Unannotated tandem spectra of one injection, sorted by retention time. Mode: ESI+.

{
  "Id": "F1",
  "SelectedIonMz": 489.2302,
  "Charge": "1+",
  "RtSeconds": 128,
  "peak_list": [[102.0550, 21], [120.0809, 28], [129.1023, 33], [148.0604, 31], [215.1395, 23], [217.0822, 28], [217.1338, 228], [229.1186, 79], [243.1340, 55], [245.0775, 85], [245.1134, 999], [246.1167, 71], [261.1449, 34], [330.1659, 34], [342.1660, 39], [358.1607, 53], [376.1718, 27], [392.1816, 44]]
}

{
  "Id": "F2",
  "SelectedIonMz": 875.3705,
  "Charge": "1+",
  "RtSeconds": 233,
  "peak_list": [[254.1112, 41], [326.1560, 38], [327.1639, 21], [337.1246, 31], [338.1320, 60], [398.1902, 20], [410.1772, 21], [411.1852, 99], [439.1802, 24], [440.1883, 23], [454.2167, 47], [513.2407, 46], [528.2514, 152], [553.2838, 29], [642.3204, 60], [685.3001, 39], [711.3759, 32], [712.3339, 132], [713.3588, 35], [741.3949, 47], [756.3389, 310], [757.3421, 71], [768.3716, 30], [785.3778, 999], [786.3807, 267], [797.3652, 27], [815.3762, 124], [816.3765, 34]]
}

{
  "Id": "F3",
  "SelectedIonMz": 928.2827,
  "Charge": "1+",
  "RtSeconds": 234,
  "peak_list": [[391.1054, 153], [475.0994, 284], [501.0794, 236], [501.1158, 697], [503.0971, 302], [515.1068, 277], [518.0934, 349], [527.0947, 180], [533.1190, 647], [545.1053, 564], [559.1345, 662], [562.1208, 368], [575.1033, 652], [577.1424, 437], [589.1313, 368], [603.1592, 285], [607.1435, 332], [619.1299, 999], [621.1697, 182], [633.1553, 191], [640.2156, 157], [651.1698, 527], [652.2169, 202], [658.2247, 326], [681.1669, 183], [696.2056, 255], [714.2159, 398], [795.2574, 227]]
}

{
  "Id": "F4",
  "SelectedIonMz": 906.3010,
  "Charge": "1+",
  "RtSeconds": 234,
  "peak_list": [[337.0593, 191], [344.0284, 154], [369.1217, 153], [423.1204, 128], [456.0941, 132], [463.1025, 139], [465.1053, 205], [467.1464, 138], [483.1161, 155], [493.1264, 433], [511.1361, 194], [535.1100, 199], [537.1522, 661], [546.1638, 158], [553.1201, 194], [563.1933, 232], [597.1484, 169], [618.2341, 132], [630.2341, 282], [636.2446, 159], [641.1747, 247], [647.2117, 256], [656.2113, 295], [674.2231, 999], [675.2264, 247], [692.2333, 403], [754.2694, 150], [798.2977, 137]]
}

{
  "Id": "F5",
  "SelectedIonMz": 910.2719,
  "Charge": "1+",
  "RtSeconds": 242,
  "peak_list": [[417.1193, 230], [419.0618, 219], [447.0936, 292], [457.1264, 283], [474.1047, 246], [483.1045, 266], [489.1284, 843], [501.1156, 999], [527.0939, 224], [527.1310, 322], [529.1107, 415], [531.1128, 438], [541.1234, 716], [544.1092, 381], [559.1337, 656], [571.1208, 417], [585.1503, 306], [589.1310, 288], [601.1190, 934], [603.1601, 318], [615.1464, 321], [633.1584, 497], [663.1567, 212], [666.2317, 332], [684.2426, 504], [702.2527, 239], [722.2209, 253], [740.2316, 245]]
}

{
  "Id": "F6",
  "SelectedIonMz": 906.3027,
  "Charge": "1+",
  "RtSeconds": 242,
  "peak_list": [[337.0590, 495], [449.1355, 474], [467.1464, 298], [479.1333, 320], [491.1217, 626], [493.1250, 384], [509.1313, 886], [510.1344, 344], [519.1414, 601], [534.2007, 342], [537.1556, 492], [563.1987, 294], [589.2078, 279], [623.1641, 403], [644.2514, 401], [662.2604, 431], [663.2631, 290], [674.2219, 999], [682.2256, 314], [683.2295, 293], [692.2318, 426], [700.2382, 698], [701.2416, 500], [718.2483, 506], [719.2520, 326], [736.2598, 514], [754.2713, 388], [798.2971, 334]]
}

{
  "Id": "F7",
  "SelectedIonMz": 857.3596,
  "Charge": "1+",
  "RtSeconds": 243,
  "peak_list": [[254.1108, 37], [326.1559, 74], [337.1245, 25], [338.1326, 52], [380.1797, 47], [410.1793, 36], [411.1850, 59], [422.1769, 26], [436.2057, 32], [437.1884, 42], [495.2300, 50], [510.2408, 209], [511.2451, 28], [535.2736, 29], [624.3081, 42], [667.2899, 26], [693.3675, 43], [694.3268, 118], [695.3439, 33], [723.3807, 40], [738.3281, 306], [739.3323, 86], [749.3560, 29], [750.3644, 24], [767.3672, 999], [768.3702, 263], [797.3656, 124], [798.3674, 39]]
}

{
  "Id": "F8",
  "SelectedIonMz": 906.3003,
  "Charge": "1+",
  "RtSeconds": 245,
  "peak_list": [[321.0645, 178], [337.0591, 299], [344.0293, 172], [463.1031, 216], [465.1055, 215], [483.1147, 189], [491.1197, 182], [493.1255, 400], [509.1311, 259], [519.1432, 213], [535.1101, 176], [537.1534, 636], [553.1218, 315], [563.1919, 171], [626.2108, 186], [630.2338, 330], [636.2451, 186], [641.1710, 221], [647.2075, 220], [656.2094, 396], [674.2227, 999], [675.2250, 254], [692.2330, 548], [700.2383, 182], [710.2485, 189], [736.2607, 194], [754.2684, 176], [798.2952, 198]]
}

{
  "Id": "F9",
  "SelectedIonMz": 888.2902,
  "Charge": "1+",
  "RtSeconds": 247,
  "peak_list": [[337.0593, 193], [395.1378, 205], [438.0831, 128], [449.1359, 676], [449.1826, 149], [461.1228, 152], [467.1464, 194], [477.1795, 157], [479.1335, 202], [488.1601, 117], [489.1176, 160], [491.1217, 242], [509.1319, 475], [519.1419, 415], [534.2012, 309], [542.2662, 128], [562.1964, 115], [589.2078, 159], [644.2498, 319], [656.2496, 132], [662.2595, 204], [673.2275, 144], [682.2281, 295], [700.2393, 352], [718.2490, 158], [770.3545, 330], [799.3937, 999], [829.3944, 117]]
}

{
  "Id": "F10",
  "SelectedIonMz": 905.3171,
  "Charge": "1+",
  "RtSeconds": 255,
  "peak_list": [[280.0380, 171], [298.0490, 98], [320.0568, 294], [321.0647, 114], [337.0596, 263], [352.0703, 141], [447.0952, 235], [465.1057, 630], [476.0982, 133], [483.1167, 151], [491.1208, 135], [492.0922, 244], [507.1252, 90], [509.1315, 128], [535.1106, 999], [536.1131, 148], [553.1207, 111], [561.1266, 195], [579.1373, 594], [580.1395, 94], [597.1479, 103], [605.1531, 242], [623.1638, 484], [641.1743, 247], [648.2315, 110], [686.2108, 108], [704.2194, 102], [798.2975, 109]]
}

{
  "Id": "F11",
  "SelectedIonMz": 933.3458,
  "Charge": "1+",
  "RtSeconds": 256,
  "peak_list": [[280.0380, 204], [320.0567, 207], [337.0599, 225], [352.0700, 146], [377.0759, 117], [408.0847, 88], [447.0960, 254], [458.0865, 89], [465.1048, 588], [476.0983, 101], [483.1147, 135], [491.1213, 140], [492.0920, 190], [505.1133, 120], [507.1251, 103], [509.1321, 164], [535.1106, 999], [536.1133, 129], [553.1221, 94], [561.1257, 153], [579.1370, 543], [597.1500, 105], [605.1566, 287], [623.1633, 568], [624.1642, 132], [641.1733, 223], [704.2190, 109], [840.2800, 101]]
}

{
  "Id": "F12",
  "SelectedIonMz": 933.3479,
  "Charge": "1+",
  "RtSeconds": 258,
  "peak_list": [[280.0379, 181], [320.0569, 261], [321.0640, 97], [337.0592, 295], [447.0951, 268], [465.1056, 616], [476.0973, 117], [483.1161, 112], [491.1214, 144], [492.0929, 235], [508.1001, 97], [509.1307, 102], [535.1105, 999], [536.1141, 162], [553.1221, 162], [561.1248, 248], [579.1371, 673], [580.1395, 96], [597.1482, 158], [605.1515, 258], [623.1645, 624], [624.1669, 119], [641.1750, 267], [648.2306, 114], [686.2128, 103], [704.2182, 180], [798.2977, 150], [840.2797, 105]]
}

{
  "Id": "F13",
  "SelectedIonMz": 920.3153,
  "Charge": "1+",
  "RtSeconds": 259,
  "peak_list": [[256.0004, 76], [351.0762, 89], [353.0912, 194], [369.1227, 133], [379.0681, 85], [412.0675, 114], [425.0880, 74], [456.0932, 154], [463.1019, 231], [467.1351, 85], [493.1182, 208], [495.1292, 116], [507.1414, 97], [525.1531, 90], [530.1097, 147], [537.1466, 231], [551.1671, 84], [562.1340, 198], [569.1779, 136], [597.1484, 87], [628.2167, 98], [632.2493, 115], [650.2589, 241], [656.2139, 183], [688.2380, 999], [689.2401, 232], [706.2483, 291], [707.2498, 127]]
}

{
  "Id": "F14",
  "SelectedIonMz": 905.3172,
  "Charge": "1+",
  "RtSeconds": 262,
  "peak_list": [[280.0381, 168], [298.0485, 97], [320.0567, 323], [321.0650, 95], [337.0595, 279], [352.0701, 129], [447.0948, 236], [465.1057, 703], [476.0981, 157], [483.1161, 144], [491.1206, 172], [492.0923, 240], [509.1313, 160], [535.1107, 999], [536.1139, 130], [553.1215, 135], [561.1266, 230], [579.1370, 637], [597.1478, 117], [605.1526, 251], [623.1636, 545], [624.1664, 109], [641.1744, 270], [674.2196, 95], [686.2115, 111], [704.2214, 100], [798.2966, 117], [840.2783, 93]]
}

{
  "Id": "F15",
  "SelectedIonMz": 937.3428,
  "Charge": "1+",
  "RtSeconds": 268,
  "peak_list": [[353.0909, 144], [412.0680, 92], [456.0941, 160], [463.1025, 156], [467.1326, 96], [493.1155, 135], [495.1289, 125], [525.1534, 95], [535.1106, 88], [537.1508, 143], [562.1342, 238], [569.1777, 129], [632.2487, 89], [641.1736, 112], [650.2598, 276], [651.2620, 81], [655.1896, 123], [656.2131, 151], [670.2307, 80], [688.2388, 999], [689.2416, 260], [706.2495, 530], [707.2499, 116], [754.2574, 113], [768.2833, 103], [786.2966, 109], [830.3234, 80], [890.3181, 127]]
}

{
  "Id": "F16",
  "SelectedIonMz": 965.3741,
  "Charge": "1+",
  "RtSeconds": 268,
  "peak_list": [[353.0906, 165], [358.0443, 124], [412.0675, 100], [456.0947, 194], [463.1011, 154], [467.1336, 175], [493.1132, 158], [495.1285, 164], [537.1485, 188], [562.1322, 255], [569.1801, 189], [623.1633, 115], [632.2484, 94], [650.2599, 270], [651.2603, 99], [655.1894, 96], [656.2108, 208], [670.2273, 112], [688.2390, 999], [689.2422, 244], [706.2485, 619], [754.2552, 130], [768.2841, 144], [786.2924, 148], [812.3133, 100], [830.3229, 93], [872.3048, 94], [890.3172, 156]]
}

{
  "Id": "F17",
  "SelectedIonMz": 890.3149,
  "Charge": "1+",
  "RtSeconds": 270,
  "peak_list": [[321.0641, 192], [337.0353, 173], [338.0796, 137], [353.0902, 338], [358.0446, 151], [369.1218, 206], [381.0615, 169], [412.0671, 138], [423.1685, 141], [456.0936, 185], [463.1017, 404], [467.1342, 192], [481.1631, 170], [493.1191, 496], [507.1424, 234], [525.1519, 379], [537.1496, 276], [546.1658, 271], [562.1328, 138], [563.1901, 156], [569.1781, 250], [603.2215, 181], [628.2176, 251], [650.2589, 294], [656.2124, 270], [670.2277, 147], [688.2393, 999], [689.2402, 223]]
}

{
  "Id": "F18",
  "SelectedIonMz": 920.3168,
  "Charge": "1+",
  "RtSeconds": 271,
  "peak_list": [[353.0907, 165], [358.0446, 80], [369.1222, 88], [412.0678, 85], [425.1123, 73], [436.0912, 75], [456.0941, 143], [463.1023, 207], [467.1324, 117], [493.1176, 209], [495.1287, 162], [507.1443, 110], [525.1517, 175], [537.1512, 222], [546.1651, 83], [551.1673, 131], [562.1347, 195], [563.1925, 71], [569.1787, 164], [628.2190, 109], [632.2490, 129], [650.2602, 235], [656.2133, 180], [670.2284, 90], [688.2390, 999], [689.2415, 246], [706.2495, 302], [707.2527, 88]]
}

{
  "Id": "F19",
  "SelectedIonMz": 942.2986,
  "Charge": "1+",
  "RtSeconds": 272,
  "peak_list": [[364.1482, 274], [391.1041, 144], [417.0474, 108], [484.0887, 127], [499.0997, 123], [515.0968, 107], [527.0945, 690], [537.1245, 358], [559.1213, 798], [560.1249, 147], [563.1391, 110], [569.1135, 184], [571.1215, 264], [577.1328, 244], [581.1495, 186], [585.1377, 114], [589.1229, 128], [603.1478, 328], [607.1295, 811], [619.1296, 180], [621.1566, 243], [633.1457, 248], [651.1567, 999], [652.1590, 121], [672.2416, 245], [733.1854, 119], [795.2609, 145], [853.2636, 230]]
}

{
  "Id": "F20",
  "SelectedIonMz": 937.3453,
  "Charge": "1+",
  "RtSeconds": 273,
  "peak_list": [[353.0905, 114], [396.0602, 77], [412.0680, 83], [456.0933, 177], [463.1023, 212], [467.1322, 128], [493.1118, 137], [495.1282, 154], [525.1521, 87], [537.1489, 168], [551.1693, 84], [562.1339, 243], [564.1757, 79], [569.1801, 109], [613.2168, 87], [650.2606, 262], [655.1895, 90], [656.2114, 128], [670.2294, 87], [676.2746, 86], [688.2390, 999], [689.2438, 244], [706.2491, 414], [707.2514, 125], [754.2577, 119], [768.2866, 142], [786.2956, 100], [890.3216, 118]]
}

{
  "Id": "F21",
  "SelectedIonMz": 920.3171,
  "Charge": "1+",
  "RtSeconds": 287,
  "peak_list": [[337.0356, 81], [353.0897, 197], [369.1217, 73], [381.0616, 70], [412.0659, 102], [456.0934, 88], [463.1017, 240], [467.1335, 99], [481.1602, 83], [493.1146, 232], [495.1265, 132], [525.1525, 142], [535.1125, 83], [537.1467, 193], [546.1656, 127], [551.1672, 94], [562.1340, 235], [569.1798, 151], [603.2226, 84], [628.2163, 71], [650.2579, 264], [656.2104, 163], [670.2265, 105], [676.2755, 93], [688.2385, 999], [689.2414, 174], [706.2490, 383], [707.2515, 105]]
}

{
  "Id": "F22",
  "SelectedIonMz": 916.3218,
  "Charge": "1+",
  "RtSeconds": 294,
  "peak_list": [[337.0593, 302], [394.0802, 161], [423.1686, 255], [438.0827, 166], [449.1356, 999], [461.1225, 186], [467.1458, 209], [477.2152, 159], [479.1325, 306], [489.1176, 170], [491.1202, 439], [505.2104, 301], [509.1312, 766], [516.1910, 178], [519.1413, 848], [561.1999, 166], [562.2328, 499], [590.2271, 208], [617.2384, 189], [672.2817, 534], [684.2811, 299], [690.2905, 320], [701.2584, 194], [710.2579, 375], [728.2701, 555], [729.2729, 196], [746.2821, 328], [764.2902, 168]]
}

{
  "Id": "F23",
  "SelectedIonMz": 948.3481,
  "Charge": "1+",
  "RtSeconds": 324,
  "peak_list": [[314.6744, 79], [338.0795, 81], [353.0908, 183], [358.0447, 83], [368.0416, 72], [463.1026, 187], [467.1313, 92], [481.1610, 74], [493.1158, 228], [507.1400, 89], [525.1532, 146], [536.2159, 78], [537.1499, 102], [551.1661, 110], [562.1329, 185], [569.1402, 114], [569.1788, 126], [574.1956, 75], [591.2249, 73], [611.1636, 90], [631.2513, 98], [656.2465, 110], [678.2914, 191], [684.2431, 137], [698.2581, 73], [716.2702, 999], [717.2726, 210], [734.2796, 287]]
}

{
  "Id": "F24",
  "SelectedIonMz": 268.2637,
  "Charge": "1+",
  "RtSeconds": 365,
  "peak_list": [[107.0857, 37], [109.1010, 53], [111.1169, 55], [121.1011, 30], [123.0803, 72], [128.9494, 33], [132.9873, 54], [158.0125, 64], [158.9641, 76], [164.9299, 93], [165.0912, 39], [170.0889, 36], [171.1774, 36], [180.1903, 39], [181.0835, 37], [191.1427, 30], [195.1580, 35], [201.2288, 33], [204.0437, 41], [209.1171, 46], [217.2269, 33], [227.1755, 42], [227.9389, 38], [268.2637, 999]]
}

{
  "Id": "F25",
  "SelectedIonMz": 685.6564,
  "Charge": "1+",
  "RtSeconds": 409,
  "peak_list": [[296.2949, 332], [297.2982, 38], [325.3215, 999], [326.3054, 39], [326.3250, 130], [343.3321, 350], [344.3355, 52]]
}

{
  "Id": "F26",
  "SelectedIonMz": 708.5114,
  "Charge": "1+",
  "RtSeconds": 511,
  "peak_list": [[115.0753, 21], [123.0416, 28], [123.0805, 26], [439.2034, 44], [495.2661, 640], [496.2689, 85], [551.3284, 999], [552.3314, 175], [607.3913, 599], [608.3947, 173], [663.4536, 173], [664.4566, 58]]
}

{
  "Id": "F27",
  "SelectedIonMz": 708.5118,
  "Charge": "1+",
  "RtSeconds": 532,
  "peak_list": [[115.0757, 20], [123.0805, 32], [439.2025, 54], [495.2662, 648], [496.2689, 82], [551.3286, 999], [552.3323, 212], [607.3913, 587], [608.3954, 157], [663.4542, 140], [664.4575, 45]]
}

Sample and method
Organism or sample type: Paraburkholderia sp. GV052
Acquired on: Q Exactive
Extract: methanol-water (1:1)
Strain: Paraburkholderia sp. GV052
Medium: R2A
Material: culture supernatant
Method: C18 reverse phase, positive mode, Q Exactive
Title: Populus trees 153 microbial isolates
